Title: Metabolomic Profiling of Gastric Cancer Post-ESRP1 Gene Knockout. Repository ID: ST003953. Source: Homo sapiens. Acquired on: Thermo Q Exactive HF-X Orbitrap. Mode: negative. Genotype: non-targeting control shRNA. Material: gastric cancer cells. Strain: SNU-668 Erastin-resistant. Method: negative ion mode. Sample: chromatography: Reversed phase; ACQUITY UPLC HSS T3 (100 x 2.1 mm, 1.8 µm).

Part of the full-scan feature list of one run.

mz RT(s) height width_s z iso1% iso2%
92.9269 238 3.3e6 5 - - -
659.2517 238 5.6e5 3 1 30 -
89.0084 238 3.1e5 4 - - -
743.4047 238 1.5e6 2 1 36 12
89.0388 238 3.1e5 4 - - -
243.1711 239 3.6e5 3 - - -
344.1821 239 3.5e5 3 - - -
96.9590 239 2.5e6 2 - - -
250.0249 239 7.1e5 4 - - -
306.0467 239 6.1e5 4 - - -
260.0537 239 3.8e5 3 - - -
82.9708 239 1.1e6 2 - - -
229.1189 239 1.0e6 3 1 15 -
228.0428 239 8.7e5 3 - - -
74.0236 239 7.1e5 4 - - -
295.1061 239 4.5e5 3 - - -
352.9077 239 2.9e5 2 - - -
296.0177 240 8.3e5 4 1 20 44
285.9891 240 7.8e5 4 1 20 76
92.9269 240 3.4e6 2 - - -
257.8189 240 2.5e6 139 - - -
230.0399 240 3.2e5 3 - - -
197.8593 240 2.9e5 4 - - -
96.9590 241 2.1e6 1 - - -
255.8219 241 2.6e6 139 - - -
102.9557 241 2.1e6 8 - - -
80.9737 242 2.7e6 8 - - -
111.0189 242 1.5e6 2 - - -
89.0389 242 3.0e5 6 - - -
430.1377 242 3.3e5 3 - - -
96.9590 243 2.2e6 2 - - -
241.1191 243 9.4e5 3 - - -
350.1353 243 4.9e5 2 - - -
92.9269 244 3.5e6 5 - - -
128.8911 244 3.4e6 7 - - -
96.9590 244 2.0e6 1 - - -
167.8360 244 4.0e5 23 - - -
91.0188 244 6.9e5 1 - - -
110.9249 244 1.8e6 6 - - -
91.0058 244 3.4e5 5 - - -
90.9863 245 7.6e5 1 - - -
344.1822 245 2.7e6 3 1 18 -
80.9737 246 2.8e6 3 - - -
223.8483 246 6.7e5 103 - - -
92.9269 246 3.6e6 2 - - -
197.8573 246 3.2e5 2 - - -
338.2446 246 1.1e6 4 1 26 -
164.9264 246 8.0e5 112 - - -
401.2398 247 2.6e6 5 1 20 -
110.9249 247 1.8e6 4 - - -
91.0185 248 7.8e5 3 - - -
91.0059 248 3.2e5 12 - - -
92.9269 248 3.6e6 3 - - -
108.9009 248 7.7e5 13 - - -
80.9737 249 2.7e6 3 - - -
159.9811 249 3.2e5 68 - - -
96.9590 249 2.3e6 5 - - -
90.9868 249 7.9e5 4 - - -
197.7570 249 3.2e5 15 - - -
89.0084 249 2.9e5 3 - - -
110.9249 250 1.9e6 3 - - -
615.3461 250 3.0e5 2 - - -
96.9685 250 1.3e6 6 - - -
120.9538 250 1.5e6 13 - - -
197.8594 250 3.1e5 4 - - -
89.0390 250 3.1e5 3 - - -
163.8965 250 5.4e5 127 - - -
215.8680 251 1.8e6 112 - - -
495.2087 251 9.7e5 2 1 24 -
187.0063 251 3.1e5 6 - - -
110.9249 251 1.9e6 1 - - -
289.1014 251 1.1e6 3 1 23 -
391.0369 251 3.1e5 3 - - -
333.0911 252 5.6e5 2 - - -
844.8934 252 4.9e5 3 2 106 -
108.9008 252 7.5e5 3 - - -
128.8914 252 3.6e6 2 - - -
96.9685 252 1.2e6 3 - - -
200.8048 253 4.2e5 76 - - -
92.9269 253 3.9e6 2 - - -
96.9590 253 2.1e6 3 - - -
221.8512 253 7.4e5 104 - - -
96.9590 254 1.9e6 2 - - -
89.0389 254 2.9e5 3 - - -
197.8590 254 2.9e5 3 - - -
644.2613 254 3.5e5 3 2 77 -
241.1190 254 2.2e6 3 1 13 -
197.7565 255 3.0e5 5 - - -
757.8567 255 2.9e5 4 - - -
96.9685 255 1.2e6 15 - - -
293.1141 255 1.6e6 3 1 15 -
989.3609 255 8.0e5 3 2 97 -
757.3549 256 3.4e5 4 1 42 -
119.9459 256 1.4e6 48 - - -
1034.4931 256 4.9e5 5 3 185 -
102.9557 257 2.3e6 9 - - -
219.8449 257 4.3e5 101 - - -
92.9269 257 3.6e6 3 - - -
96.9590 257 2.4e6 3 - - -
108.9009 257 8.2e5 5 - - -
80.9738 257 3.1e6 12 - - -
1035.4959 257 4.0e5 4 - - -
1035.1612 257 7.2e5 5 - - -
102.9557 258 2.2e6 4 - - -
101.0233 258 5.5e5 291 - - -
89.0390 258 3.3e5 4 - - -
1049.8104 258 3.0e5 4 - - -
786.8728 259 4.1e5 3 2 67 -
267.0733 260 7.9e5 81 - - -
660.3093 260 4.9e5 2 2 53 -
165.8364 260 1.2e6 146 - - -
110.9249 260 2.1e6 5 - - -
751.3129 260 5.5e5 3 2 78 -
279.0806 260 3.5e5 3 - - -
90.9863 261 7.7e5 5 - - -
96.9590 261 1.9e6 6 - - -
436.1718 261 8.8e5 3 1 24 -
501.2841 261 3.1e5 4 - - -
80.9737 262 3.1e6 4 - - -
110.9249 262 2.1e6 2 - - -
92.9270 262 3.4e6 2 - - -
108.9009 262 8.8e5 5 - - -
197.7562 262 3.0e5 8 - - -
92.9270 264 3.3e6 1 - - -
161.8490 264 3.9e5 106 - - -
198.8077 265 8.0e5 132 - - -
94.9239 265 2.8e6 36 - - -
116.9275 265 2.9e6 9 - - -
110.9249 266 2.3e6 3 - - -
538.2870 266 4.6e5 4 - - -
89.0388 266 3.3e5 11 - - -
378.1664 266 3.3e5 3 - - -
80.9737 266 3.3e6 4 - - -
102.9557 266 2.3e6 10 - - -
131.0703 266 5.8e5 4 - - -
125.8721 268 4.5e5 129 - - -
197.8583 268 3.2e5 10 - - -
112.9845 268 3.7e6 5 - - -
110.9249 268 2.4e6 3 - - -
120.9538 268 1.8e6 18 - - -
80.9738 269 3.3e6 3 - - -
112.9845 270 3.6e6 5 - - -
372.2134 270 4.7e5 3 - - -
206.9721 270 4.0e5 24 - - -
197.0973 271 5.8e5 3 - - -
96.9590 271 2.5e6 6 - - -
275.1036 271 7.3e5 3 1 21 -
278.9075 271 2.9e5 3 - - -
102.9876 272 3.5e5 95 - - -
116.9275 272 2.4e6 1 - - -
102.9557 272 2.3e6 2 - - -
167.8360 273 5.1e5 26 - - -
227.0379 273 5.6e5 5 - - -
89.0393 273 3.1e5 4 - - -
80.9738 273 3.6e6 2 - - -
110.9250 274 2.5e6 5 - - -
197.7557 274 3.3e5 9 - - -
116.9275 274 2.6e6 27 - - -
102.9557 274 2.4e6 3 - - -
96.9590 274 1.6e6 1 - - -
108.9009 274 9.7e5 13 - - -
89.0084 274 2.8e5 9 - - -
134.8936 274 2.0e6 29 - - -
222.0898 274 4.4e5 3 - - -
392.1460 275 3.2e5 3 - - -
197.8586 275 3.1e5 7 - - -
244.0594 275 2.8e5 2 - - -
112.9845 275 3.7e6 4 - - -
111.0189 276 1.7e6 24 - - -
177.8440 276 8.3e5 137 - - -
130.9826 276 1.6e6 30 - - -
473.2244 276 4.1e5 4 - - -
167.8359 276 4.1e5 2 - - -
102.9557 277 2.4e6 5 - - -
91.0065 277 3.0e5 3 - - -
287.1433 277 7.5e5 4 - - -
209.0449 277 4.8e5 5 - - -
209.8332 278 2.8e6 132 - - -
277.1555 278 5.0e5 3 - - -
358.1980 278 3.4e5 4 - - -
80.9737 278 3.5e6 3 - - -
451.3281 278 7.9e5 3 1 38 -
112.9845 278 3.6e6 4 - - -
514.3233 279 3.6e6 4 1 29 6
110.9249 279 2.7e6 5 - - -
90.9990 279 3.5e5 2 - - -
91.0009 280 7.0e5 2 - - -
110.9249 280 2.5e6 1 - - -
165.0549 280 2.4e6 4 1 10 -
96.9685 280 1.1e6 17 - - -
211.1131 281 1.2e6 3 1 15 -
167.8360 281 5.0e5 10 - - -
80.9737 281 3.5e6 5 - - -
102.9557 281 2.3e6 2 - - -
570.7983 282 6.4e5 2 2 52 -
110.9249 283 2.7e6 2 - - -
978.8701 283 3.7e5 4 2 76 -
967.8832 283 6.3e5 5 1 78 20
372.2134 283 3.8e5 2 - - -
159.9811 284 3.6e5 20 - - -
968.3849 284 6.3e5 6 2 78 -
94.9239 284 3.3e6 8 - - -
358.1979 285 2.2e6 3 1 16 -
197.7555 285 3.2e5 13 - - -
80.9737 285 3.7e6 3 - - -
110.9249 285 2.8e6 4 - - -
731.3461 286 4.0e5 2 - - -
96.9590 286 1.6e6 2 - - -
112.9845 287 3.7e6 8 - - -
217.9375 287 3.0e5 4 - - -
197.8598 287 3.2e5 24 - - -
102.9557 287 2.6e6 12 - - -
108.9009 287 1.1e6 7 - - -
226.9655 287 9.2e5 147 - - -
259.8160 288 9.3e5 139 - - -
112.9845 288 3.6e6 7 - - -
111.0189 288 1.6e6 2 - - -
163.8459 288 4.1e5 40 - - -
110.9249 288 2.7e6 2 - - -
818.3236 288 3.8e5 3 1 56 -
181.8380 289 3.4e5 26 - - -
80.9738 290 3.7e6 3 - - -
134.8936 291 2.4e6 14 - - -
130.9826 291 1.6e6 9 - - -
96.9685 292 9.8e5 32 - - -
94.9239 292 3.6e6 8 - - -
745.2930 292 4.8e5 3 2 72 -
173.0811 294 1.3e6 4 - - -
274.1118 294 4.7e5 3 - - -
500.2719 294 4.7e5 3 1 36 -
82.9708 295 1.7e6 57 - - -
204.0660 295 3.8e5 3 - - -
89.0390 295 3.1e5 7 - - -
112.9845 295 3.4e6 4 1 4 -
110.9249 295 3.1e6 8 - - -
608.2507 295 4.3e5 2 - - -
159.9811 295 3.1e5 2 - - -
358.1979 297 1.2e6 3 - - -
108.9009 297 1.2e6 9 - - -
94.9239 297 3.4e6 5 - - -
179.8410 297 8.8e5 126 - - -
154.8976 297 5.7e5 124 - - -
108.9008 298 1.3e6 10 - - -
90.0266 299 7.5e5 117 - - -
94.9242 299 3.6e6 2 - - -
94.9239 300 3.8e6 4 - - -
116.0706 300 7.8e5 87 - - -
112.9845 300 3.4e6 4 - - -
96.9590 300 2.2e6 20 - - -
130.0863 300 2.1e6 50 - - -
110.9249 301 3.3e6 6 - - -
720.3542 301 3.6e5 2 2 83 -
89.0388 301 3.1e5 10 - - -
704.7580 301 3.0e5 2 2 84 -
162.8765 301 2.9e5 29 - - -
693.7720 301 8.1e5 3 2 76 -
600.3888 302 4.6e5 3 1 34 43
159.9811 302 4.0e5 5 - - -
130.9826 302 1.6e6 10 - - -
102.9557 303 2.7e6 10 - - -
160.8784 303 2.8e5 14 - - -
110.9249 304 3.0e6 1 - - -
392.1823 304 2.9e5 2 - - -
134.8936 304 2.6e6 15 - - -
195.8600 304 2.9e5 43 - - -
112.9845 305 3.3e6 4 - - -
751.2852 305 7.5e5 3 1 31 -
94.9239 306 3.7e6 2 - - -
751.7867 306 4.9e5 4 - - -
159.9811 306 3.1e5 4 - - -
154.8679 307 4.1e5 52 - - -
132.9802 307 3.1e5 37 - - -
110.9249 307 3.5e6 5 - - -
120.9538 308 2.0e6 35 - - -
108.9008 308 1.3e6 2 - - -
247.0819 308 6.3e5 3 - - -
275.1035 308 4.5e5 3 - - -
112.9845 309 3.6e6 3 - - -
130.9826 309 1.7e6 6 - - -
94.9239 309 3.8e6 3 - - -
134.8936 309 2.5e6 3 - - -
119.9459 309 1.8e6 49 - - -
96.9590 309 1.4e6 6 - - -
102.9557 310 2.7e6 11 - - -
82.9708 310 1.9e6 13 - - -
144.0445 310 3.4e5 4 - - -
307.1119 310 2.7e6 9 1 19 5
229.1342 310 8.4e5 7 1 14 -
392.1822 310 4.7e5 6 1 32 -
111.0189 311 1.7e6 23 - - -
409.0474 311 3.3e5 3 - - -
178.9770 312 1.2e6 139 - - -
203.8437 312 6.5e5 127 - - -
94.9239 312 3.9e6 6 - - -
129.8919 312 1.1e6 41 - - -
112.9845 313 3.5e6 3 - - -
116.9274 313 2.3e6 19 - - -
557.3292 313 8.7e5 3 1 24 -
75.0076 313 4.2e5 8 - - -
110.9249 313 3.4e6 1 - - -
156.8946 314 3.9e5 98 - - -
202.0900 314 3.1e5 5 - - -
160.8025 315 3.2e5 25 - - -
159.9811 315 3.5e5 6 - - -
110.9249 316 3.8e6 3 - - -
112.9845 316 3.3e6 3 - - -
134.8936 316 2.6e6 7 - - -
82.9708 317 2.1e6 9 - - -
127.8693 317 3.0e5 42 - - -
301.1588 317 1.7e6 3 1 16 -
172.8416 317 4.4e5 93 - - -
217.1076 317 5.2e5 4 - - -
90.9992 318 3.5e5 12 - - -
112.9845 319 3.5e6 3 - - -
119.9459 319 1.8e6 12 - - -
111.0189 319 1.7e6 8 - - -
159.9812 319 3.8e5 28 - - -
237.0765 319 5.4e5 3 - - -
927.4794 319 4.1e5 3 1 53 -
120.9538 320 2.1e6 12 - - -
197.7574 320 3.4e5 29 - - -
110.9249 320 3.7e6 5 - - -
134.8937 321 2.6e6 2 - - -
90.9862 321 8.9e5 24 - - -
110.9249 322 3.8e6 2 - - -
196.9432 322 3.6e5 11 - - -
152.8828 322 4.3e5 40 - - -
167.8362 323 5.2e5 56 - - -
89.0082 323 3.3e5 20 - - -
264.1812 323 3.3e5 3 - - -
90.9992 323 2.9e5 3 - - -
139.0060 323 4.5e5 19 - - -
333.1108 323 4.2e5 3 - - -
343.1395 323 3.5e5 3 - - -
112.9845 324 3.4e6 3 - - -
146.8658 325 3.2e5 19 - - -
112.9845 325 3.1e6 1 - - -
150.9531 326 3.3e5 11 - - -
925.9232 326 3.1e5 3 2 120 -
160.8019 326 3.0e5 14 - - -
112.9845 328 3.4e6 4 - - -
572.2529 328 7.7e5 3 2 45 -
171.8307 329 3.6e5 24 - - -
150.9530 329 2.9e5 3 - - -
168.9481 329 5.1e5 57 - - -
226.0272 330 8.8e5 3 - - -
228.0242 330 3.9e5 2 - - -
253.8271 330 3.2e5 31 - - -
241.0536 331 8.5e5 4 - - -
152.9434 331 1.1e6 100 - - -
184.9340 331 3.9e5 16 - - -
102.9557 331 2.9e6 18 - - -
169.8332 331 7.2e5 117 - - -
234.9347 331 6.3e5 76 - - -
256.9017 331 2.9e5 13 - - -
112.9845 332 3.4e6 3 - - -
160.9817 332 3.7e5 17 - - -
772.3367 332 5.5e5 2 1 40 -
330.9173 332 3.8e5 5 - - -
320.8883 332 3.7e5 36 - - -
284.7674 332 3.2e5 18 - - -
197.7573 332 2.8e5 14 - - -
211.9525 333 4.8e5 18 - - -
90.9996 333 3.9e5 5 - - -
189.1125 333 3.0e5 3 - - -
130.0863 333 1.8e6 4 - - -
253.9220 333 5.0e5 25 - - -
111.0189 334 1.7e6 21 - - -
172.8296 334 4.6e5 30 - - -
112.9845 335 3.4e6 4 - - -
379.9083 335 3.0e5 25 - - -
269.8913 335 3.7e6 44 - - -
170.8324 336 7.4e5 40 - - -
102.9557 336 2.8e6 7 - - -
259.8624 336 6.9e5 28 - - -
298.9073 336 5.8e5 31 - - -
403.9288 336 3.0e5 32 - - -
120.9538 336 2.4e6 15 - - -
138.9510 336 3.5e5 28 - - -
245.8700 337 1.7e6 50 - - -
321.2025 337 8.3e5 3 - - -
225.9068 337 3.3e5 28 - - -
360.8469 337 3.1e5 21 - - -
240.0429 337 3.1e6 3 1 11 33
243.8729 337 1.6e6 49 - - -
296.9101 337 1.0e6 33 - - -
148.9833 337 3.0e5 46 - - -
168.8354 338 5.5e5 26 - - -
189.1125 338 4.2e5 3 - - -
348.8206 338 3.1e5 10 - - -
122.9510 338 1.1e6 81 - - -
367.8821 338 3.8e5 16 - - -
138.8908 338 2.9e5 27 - - -
224.9059 338 1.2e6 48 - - -
226.9030 338 1.0e6 58 - - -
144.9116 338 5.3e5 45 - - -
237.8383 338 4.9e5 25 - - -
263.8568 338 4.7e5 21 - - -
144.0657 338 3.1e5 49 - - -
182.9737 338 3.0e5 33 - - -
